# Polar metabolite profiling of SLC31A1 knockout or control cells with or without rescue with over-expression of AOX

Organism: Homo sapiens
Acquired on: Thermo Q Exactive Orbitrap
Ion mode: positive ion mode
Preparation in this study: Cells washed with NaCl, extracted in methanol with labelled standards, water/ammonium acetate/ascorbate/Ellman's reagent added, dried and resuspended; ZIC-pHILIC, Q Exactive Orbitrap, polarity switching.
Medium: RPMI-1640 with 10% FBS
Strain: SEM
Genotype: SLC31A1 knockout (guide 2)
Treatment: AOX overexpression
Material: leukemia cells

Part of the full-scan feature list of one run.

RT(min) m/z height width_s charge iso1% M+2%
2.00 169.086 6.7e4 18 - - -
2.03 730.569 1.9e5 60 - - -
2.03 209.154 1.8e5 55 - - -
2.03 473.082 1.7e5 18 - - -
2.03 250.063 1.6e5 34 - - -
2.03 252.188 9.2e4 34 - - -
2.03 241.170 8.9e4 33 - - -
2.05 163.133 1.5e5 52 - - -
2.05 380.035 1.2e5 39 - - -
2.05 373.232 5.8e4 13 - - -
2.05 150.027 5.1e4 27 - - -
2.05 240.196 4.8e4 10 - - -
2.08 309.126 2.2e5 37 - - -
2.08 191.143 5.8e4 19 - - -
2.08 208.154 5.2e4 15 - - -
2.10 198.185 2.2e5 27 - - -
2.10 180.175 1.4e5 21 - - -
2.10 302.243 1.3e5 12 - - -
2.10 329.243 7.9e4 36 - - -
2.10 230.248 7.2e4 51 - - -
2.10 286.248 6.9e4 49 - - -
2.10 238.044 6.4e4 10 - - -
2.10 401.205 5.0e4 9 - - -
2.13 775.633 3.2e5 60 1 33 -
2.13 432.279 2.1e5 25 - - -
2.13 237.169 2.0e5 43 - - -
2.13 216.196 1.5e5 43 - - -
2.13 749.614 1.5e5 51 - - -
2.13 236.047 1.4e5 13 - - -
2.13 781.586 1.4e5 55 - - -
2.13 180.102 1.3e5 36 - - -
2.13 517.121 9.9e4 12 - - -
2.13 787.659 9.3e4 36 - - -
2.13 181.159 8.5e4 45 - - -
2.13 163.148 8.3e4 57 - - -
2.13 270.170 7.7e4 39 - - -
2.13 247.088 7.2e4 45 - - -
2.13 241.154 7.1e4 68 - - -
2.13 327.200 6.8e4 15 - - -
2.13 193.134 6.7e4 102 - - -
2.13 153.091 6.6e4 30 - - -
2.13 297.134 5.2e4 22 - - -
2.15 814.682 2.6e5 57 - - -
2.15 343.294 2.2e5 22 - - -
2.15 193.143 2.1e5 31 - - -
2.15 87.734 1.9e5 22 - - -
2.15 516.008 1.5e5 12 - - -
2.15 811.662 1.3e5 61 1 50 -
2.15 817.645 1.3e5 60 - - -
2.15 732.580 1.2e5 27 - - -
2.15 274.274 1.2e5 46 - - -
2.15 648.625 1.0e5 39 - - -
2.15 758.593 9.3e4 27 - - -
2.15 208.170 8.9e4 49 - - -
2.15 451.062 8.9e4 19 - - -
2.15 156.138 8.8e4 69 - - -
2.15 240.143 7.8e4 109 - - -
2.15 826.662 7.7e4 18 - - -
2.15 183.102 7.6e4 51 - - -
2.15 870.687 7.2e4 54 - - -
2.15 450.320 7.0e4 10 - - -
2.15 223.154 6.6e4 15 - - -
2.15 452.321 5.8e4 34 - - -
2.15 313.175 5.1e4 13 - - -
2.15 227.164 4.4e4 10 - - -
2.15 86.060 4.2e4 7 - - -
2.18 344.226 2.6e5 39 - - -
2.18 388.253 2.2e5 25 - - -
2.18 230.175 2.0e5 16 - - -
2.18 210.170 7.2e4 27 - - -
2.18 225.196 6.4e4 27 - - -
2.18 861.611 6.0e4 16 - - -
2.20 427.094 2.0e5 13 - - -
2.20 468.973 7.5e4 31 - - -
2.20 760.634 5.3e4 22 - - -
2.20 231.123 4.9e4 19 - - -
2.23 249.134 3.0e5 35 - - -
2.23 214.180 2.3e5 57 - - -
2.23 400.242 1.5e5 13 - - -
2.23 166.050 1.3e5 10 - - -
2.23 313.967 7.1e4 24 - - -
2.23 219.057 6.9e4 29 - - -
2.23 195.138 6.8e4 52 - - -
2.23 165.102 6.5e4 36 - - -
2.23 362.253 6.1e4 10 - - -
2.23 158.117 5.7e4 36 - - -
2.23 258.170 5.0e4 55 - - -
2.25 300.201 3.2e5 36 - - -
2.25 283.175 2.0e5 38 - - -
2.25 802.623 1.0e5 60 - - -
2.25 310.248 7.7e4 18 - - -
2.25 278.094 5.6e4 7 - - -
2.25 128.143 5.5e4 73 - - -
2.28 816.639 2.9e5 52 - - -
2.28 198.149 2.2e5 9 - - -
2.28 446.991 1.9e5 21 - - -
2.28 196.097 1.5e5 36 - - -
2.28 174.149 1.4e5 36 - - -
2.28 842.653 1.3e5 69 1 65 -
2.28 870.989 1.1e5 22 - - -
2.28 868.669 5.2e4 10 - - -
2.28 254.211 5.1e4 15 - - -
2.30 404.074 3.1e5 9 - - -
2.30 528.180 2.5e5 7 - - -
2.30 365.007 1.5e5 7 - - -
2.30 439.026 1.3e5 36 - - -
2.30 349.067 1.3e5 42 - - -
2.30 227.103 1.2e5 60 - - -
2.30 461.009 1.1e5 36 - - -
2.30 367.004 1.1e5 10 - - -
2.30 216.159 9.5e4 12 - - -
2.30 353.115 8.6e4 9 - - -
2.30 220.072 8.2e4 33 - - -
2.30 194.085 6.3e4 79 - - -
2.30 261.087 6.1e4 32 - - -
2.33 133.076 1.6e5 12 - - -
2.33 568.990 1.1e5 24 - - -
2.33 398.046 7.4e4 38 - - -
2.35 800.644 9.5e4 58 - - -
2.35 355.171 8.4e4 30 - - -
2.35 437.046 8.0e4 26 - - -
2.35 186.149 5.0e4 23 - - -
2.38 139.123 1.2e5 54 - - -
2.38 815.688 1.1e5 61 - - -
2.38 370.045 9.3e4 29 - - -
2.38 172.116 6.7e4 75 - - -
2.38 788.668 6.5e4 14 - - -
2.38 209.138 4.8e4 15 - - -
2.38 153.102 4.5e4 8 - - -
2.40 212.149 3.0e5 35 - - -
2.40 393.158 1.6e5 36 - - -
2.40 177.112 1.0e5 33 - - -
2.40 155.107 7.6e4 79 - - -
2.40 124.076 7.5e4 55 - - -
2.40 818.636 6.5e4 27 - - -
2.40 153.091 6.1e4 70 - - -
2.40 373.061 6.0e4 40 - - -
2.40 139.075 5.9e4 11 - - -
2.40 223.154 5.9e4 15 - - -
2.40 160.133 5.8e4 85 - - -
2.40 242.175 5.0e4 30 - - -
2.43 208.016 2.3e5 14 - - -
2.43 357.087 1.9e5 43 - - -
2.43 283.030 1.8e5 36 - - -
2.43 216.123 1.8e5 51 - - -
2.43 199.096 1.3e5 36 - - -
2.43 280.100 6.1e4 47 - - -
2.45 214.107 2.0e5 36 - - -
2.45 136.063 1.5e5 27 - - -
2.45 241.082 8.6e4 53 - - -
2.45 181.026 6.9e4 35 - - -
2.45 210.013 6.5e4 17 - - -
2.45 202.144 4.2e4 18 - - -
2.48 294.054 1.2e5 20 - - -
2.48 211.045 9.9e4 36 - - -
2.48 169.133 7.6e4 32 - - -
2.50 152.107 5.2e4 54 - - -
2.50 157.134 4.7e4 11 - - -
2.50 520.332 4.4e4 12 - - -
2.50 313.175 4.0e4 6 - - -
2.53 120.068 1.7e5 35 - - -
2.53 136.112 6.8e4 94 - - -
2.53 517.121 6.1e4 20 - - -
2.53 385.068 5.6e4 38 - - -
2.53 184.133 5.4e4 33 - - -
2.53 222.076 5.0e4 9 - - -
2.55 133.086 1.2e5 39 - - -
2.55 136.076 6.6e4 41 - - -
2.55 186.113 5.6e4 38 - - -
2.55 478.090 5.0e4 32 - - -
2.58 351.081 2.4e5 39 1 21 -
2.58 228.159 3.7e4 8 - - -
2.60 130.086 1.9e5 42 - - -
2.60 89.059 1.2e5 29 - - -
2.60 167.074 9.7e4 23 - - -
2.60 376.058 6.3e4 41 - - -
2.60 812.538 5.2e4 15 - - -
2.60 160.097 5.1e4 54 - - -
2.63 347.079 1.5e5 32 - - -
2.63 462.966 9.1e4 15 - - -
2.63 211.108 8.5e4 33 - - -
2.63 197.044 6.6e4 17 - - -
2.63 371.107 5.2e4 30 - - -
2.63 206.139 4.6e4 27 - - -
2.65 251.102 2.3e5 35 - - -
2.65 250.118 1.7e5 48 - - -
2.65 339.081 1.2e5 36 - - -
2.65 168.079 9.7e4 36 - - -
2.65 283.092 9.1e4 43 - - -
2.65 227.066 8.6e4 45 - - -
2.65 167.087 8.4e4 32 - - -
2.65 178.097 7.1e4 35 - - -
2.65 183.113 6.3e4 39 - - -
2.65 334.310 5.5e4 24 - - -
2.68 100.076 9.7e4 36 - - -
2.68 341.042 8.9e4 49 - - -
2.68 341.169 6.0e4 33 - - -
2.68 199.071 5.4e4 30 - - -
2.68 391.073 5.4e4 14 - - -
2.68 251.047 4.4e4 14 - - -
2.68 185.064 4.4e4 6 - - -
2.70 298.096 1.3e5 34 - - -
2.70 355.063 6.8e4 48 - - -
2.70 361.050 5.5e4 17 - - -
2.70 363.025 5.5e4 18 - - -
2.70 265.070 4.8e4 8 - - -
2.70 338.097 4.3e4 11 - - -
2.73 279.097 2.7e5 42 - - -
2.73 212.055 1.6e5 24 - - -
2.73 268.129 1.5e5 40 - - -
2.73 388.056 1.0e5 27 - - -
2.73 475.073 1.0e5 14 - - -
2.73 166.090 9.6e4 6 - - -
2.73 167.075 9.6e4 29 - - -
2.73 229.154 9.2e4 52 - - -
2.73 188.055 9.1e4 42 - - -
2.73 299.086 8.8e4 37 - - -
2.73 228.087 7.7e4 45 - - -
2.73 322.102 7.5e4 36 - - -
2.73 349.109 6.0e4 26 - - -
2.73 369.091 5.7e4 68 - - -
2.73 314.180 5.3e4 14 - - -
2.73 213.123 5.2e4 26 - - -
2.73 174.112 5.1e4 33 - - -
2.73 181.097 4.4e4 26 - - -
2.73 537.020 4.2e4 21 - - -
2.73 222.053 4.0e4 11 - - -
2.75 183.076 3.3e5 17 - - -
2.75 196.060 1.7e5 45 - - -
2.75 128.051 1.5e5 9 - - -
2.75 162.103 9.8e4 29 - - -
2.75 234.077 9.5e4 41 - - -
2.75 355.112 7.4e4 41 - - -
2.75 761.986 7.0e4 38 - - -
2.75 148.087 6.3e4 41 - - -
2.75 168.102 6.1e4 30 - - -
2.75 249.087 4.9e4 29 - - -
2.78 134.081 2.5e5 15 - - -
2.78 146.980 2.4e5 40 - - -
2.78 332.330 1.2e5 45 - - -
2.78 167.094 1.2e5 12 - - -
2.78 268.960 9.8e4 35 - - -
2.78 172.097 9.1e4 38 - - -
2.78 295.091 8.3e4 45 - - -
2.78 167.076 8.3e4 18 - - -
2.78 157.170 6.7e4 73 - - -
2.78 554.104 6.7e4 29 - - -
2.78 182.092 6.3e4 40 - - -
2.78 421.134 4.6e4 18 - - -
2.78 90.055 4.6e4 9 - - -
2.78 313.175 4.4e4 14 - - -
2.80 208.154 1.8e5 37 - - -
2.80 278.074 1.1e5 20 - - -
2.80 365.094 6.2e4 21 - - -
2.80 135.055 4.9e4 27 - - -
2.80 201.059 4.5e4 9 - - -
2.80 103.955 4.3e4 21 - - -
2.80 270.103 4.1e4 21 - - -
2.80 150.027 4.0e4 12 - - -
2.83 273.060 1.6e5 14 - - -
2.83 202.180 9.0e4 85 - - -
2.83 444.378 6.9e4 61 - - -
2.83 75.055 3.9e4 18 - - -
2.85 271.092 1.9e5 34 - - -
2.85 278.113 1.0e5 38 - - -
2.85 141.055 8.8e4 20 - - -
2.85 142.123 7.7e4 63 - - -
2.85 281.113 6.8e4 33 - - -
2.85 216.050 6.4e4 24 - - -
2.85 171.065 5.9e4 11 - - -
2.85 324.064 4.9e4 9 - - -
2.88 136.063 1.1e5 8 - - -
2.88 280.128 8.5e4 28 - - -
2.88 215.139 8.1e4 42 - - -
2.91 304.299 3.2e5 36 1 28 -
2.91 168.065 2.9e5 52 - - -
2.91 170.117 2.1e5 31 - - -
2.91 197.092 1.6e5 43 - - -
2.91 340.112 1.3e5 37 - - -
2.91 188.128 9.5e4 34 - - -
2.91 524.097 7.8e4 48 - - -
2.91 158.118 7.0e4 25 - - -
2.91 229.070 7.0e4 38 - - -
2.91 142.086 6.0e4 60 - - -
2.91 942.813 5.5e4 9 - - -
2.91 298.110 4.9e4 32 - - -
2.91 179.081 4.2e4 12 - - -
2.93 141.066 2.5e5 34 - - -
2.93 498.879 2.4e5 27 - - -
2.93 500.875 6.2e4 21 - - -
2.96 192.087 1.8e5 13 - - -
2.96 239.102 1.8e5 25 - - -
2.96 243.112 1.1e5 13 - - -
2.96 253.082 8.4e4 39 - - -
2.96 240.086 8.3e4 25 - - -
2.96 472.914 7.4e4 9 - - -
2.96 126.074 5.6e4 6 - - -
2.96 235.118 5.0e4 18 - - -
2.96 185.045 4.8e4 24 - - -
2.96 309.126 4.5e4 17 - - -
2.98 297.107 2.7e5 52 - - -
2.98 136.087 1.6e5 19 - - -
2.98 198.076 1.2e5 31 - - -
2.98 170.092 9.9e4 15 - - -
2.98 484.900 7.9e4 27 - - -
2.98 207.017 4.7e4 27 - - -
3.01 445.107 4.5e4 12 - - -
3.03 188.092 2.2e5 62 - - -
3.03 170.045 1.7e5 45 - - -
3.03 246.170 9.8e4 31 - - -
3.03 187.071 6.4e4 24 - - -
3.03 97.076 5.9e4 28 - - -
3.03 132.102 5.7e4 40 - - -
3.03 116.071 5.5e4 28 - - -
3.03 460.070 5.4e4 21 - - -
3.03 626.009 4.8e4 12 - - -
3.03 289.102 4.5e4 7 - - -
3.03 662.018 4.3e4 12 - - -
3.03 157.133 4.2e4 37 - - -
3.03 228.232 3.8e4 7 - - -
3.05 910.845 3.2e5 18 1 40 38
3.05 894.845 2.3e5 15 1 38 43
3.05 279.058 2.2e5 18 - - -
3.05 159.076 2.1e5 58 - - -
3.05 303.070 1.8e5 15 - - -
3.05 218.102 1.8e5 27 - - -
3.05 158.081 9.6e4 45 - - -
3.05 900.854 9.2e4 15 - - -
3.05 548.010 9.0e4 16 - - -
3.05 599.056 9.0e4 18 - - -
3.05 882.867 8.8e4 10 - - -
3.05 184.084 7.0e4 16 - - -
3.05 224.055 5.2e4 9 - - -
3.05 926.819 5.2e4 7 - - -
3.05 184.108 5.1e4 16 - - -
3.05 283.174 4.8e4 18 - - -
3.05 311.087 4.8e4 19 - - -
3.05 528.911 4.5e4 7 - - -
3.05 203.062 4.3e4 18 - - -
3.05 285.108 3.7e4 72 - - -
3.08 162.076 3.6e5 21 - - -
3.08 905.889 2.9e5 18 1 36 39
3.08 156.065 1.9e5 96 - - -
3.08 167.094 1.6e5 24 - - -
3.08 532.015 9.1e4 16 - - -
3.08 287.123 7.4e4 55 - - -
3.08 667.007 7.2e4 12 - - -
3.08 154.086 5.1e4 36 - - -
3.08 225.087 4.8e4 45 - - -
3.10 206.102 7.8e4 21 - - -
3.10 266.113 6.2e4 51 - - -
3.10 147.076 5.3e4 9 - - -
3.10 245.113 4.3e4 16 - - -
3.13 327.117 1.3e5 19 - - -
3.13 211.071 1.1e5 42 - - -
3.13 329.097 1.1e5 19 - - -
3.13 446.009 1.1e5 10 - - -
3.13 199.108 9.3e4 25 - - -
3.13 483.907 8.6e4 30 - - -
3.13 267.097 8.5e4 49 - - -
3.13 140.071 8.3e4 46 - - -
3.13 382.069 6.0e4 41 - - -
3.13 278.145 5.9e4 28 - - -
3.13 97.652 5.5e4 10 - - -
3.13 422.976 5.0e4 38 - - -
3.13 122.079 4.6e4 19 - - -
3.13 196.108 4.3e4 25 - - -
3.13 268.118 4.2e4 22 - - -
3.13 264.107 4.2e4 22 - - -
3.15 468.902 3.4e5 19 1 18 -
3.15 271.045 2.7e5 22 - - -
3.15 311.073 2.4e5 10 - - -
3.15 523.955 2.1e5 19 - - -
3.15 881.870 1.5e5 15 - - -
3.15 373.123 1.3e5 18 - - -
3.15 144.065 1.2e5 47 - - -
3.15 208.108 1.2e5 18 - - -
3.15 185.081 1.1e5 27 - - -
3.15 255.097 1.1e5 18 - - -
3.15 213.098 9.1e4 131 - - -
3.15 296.123 9.1e4 39 - - -
3.15 169.061 8.9e4 16 - - -
3.15 97.102 8.0e4 21 - - -
3.15 487.004 6.9e4 28 - - -
3.15 166.050 6.0e4 37 - - -
3.15 187.108 5.9e4 18 - - -
3.15 232.118 5.7e4 49 - - -
3.15 195.088 5.5e4 58 - - -
3.15 246.097 5.0e4 28 - - -
3.15 445.051 4.8e4 21 - - -
3.15 155.107 4.6e4 13 - - -
3.15 159.113 3.8e4 19 - - -
3.18 139.050 2.8e5 24 - - -
3.18 126.055 1.7e5 47 - - -
3.18 121.040 1.5e5 22 - - -
3.18 124.039 1.4e5 24 - - -
3.18 217.071 8.3e4 18 - - -
3.18 200.092 7.6e4 39 - - -
3.18 385.048 6.4e4 12 - - -
3.18 107.060 6.0e4 25 - - -
